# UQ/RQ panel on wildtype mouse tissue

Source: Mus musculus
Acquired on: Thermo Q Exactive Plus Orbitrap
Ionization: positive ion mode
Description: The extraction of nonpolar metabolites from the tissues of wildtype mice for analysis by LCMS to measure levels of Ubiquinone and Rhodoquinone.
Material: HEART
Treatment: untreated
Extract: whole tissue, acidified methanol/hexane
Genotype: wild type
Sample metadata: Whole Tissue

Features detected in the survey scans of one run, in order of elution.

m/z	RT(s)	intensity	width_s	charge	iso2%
774.580	370	1.2e4	52	-	-
600.471	370	2.0e4	25	-	-
880.733	370	1.9e4	4	-	-
864.702	370	1.4e4	2	-	-
799.586	370	1.4e4	12	-	-
975.817	371	1.3e4	6	-	-
841.667	372	1.5e4	7	-	-
778.616	372	1.3e4	6	-	-
762.562	372	1.3e4	20	-	-
757.457	372	1.9e4	30	-	-
801.602	372	1.6e4	14	-	-
753.497	372	1.5e4	5	-	-
723.495	372	1.5e4	4	-	-
951.676	372	1.2e4	9	-	-
654.609	373	2.8e4	39	-	-
727.463	373	1.6e4	23	-	-
648.471	373	1.2e4	15	-	-
879.588	373	2.3e4	12	-	-
956.760	373	1.4e4	9	-	-
645.501	373	1.1e4	12	-	-
979.773	374	2.5e4	9	1	-
985.708	374	1.3e4	6	-	-
947.724	374	1.2e4	7	-	-
908.678	375	2.4e4	42	-	-
679.481	375	2.1e4	18	-	-
905.622	375	1.7e4	7	-	-
701.414	375	1.7e4	18	-	-
642.599	375	1.3e4	18	-	-
725.450	375	1.2e4	7	-	-
700.555	375	1.2e4	21	-	-
724.459	375	1.1e4	3	-	-
750.534	375	1.1e4	6	-	-
791.544	375	2.2e4	60	-	-
868.706	375	2.0e4	23	-	-
623.505	375	1.5e4	6	-	-
661.492	375	1.3e4	25	-	-
747.532	375	1.1e4	8	-	-
942.732	375	1.1e4	10	-	-
817.473	376	2.5e4	15	-	-
915.711	376	1.7e4	5	-	-
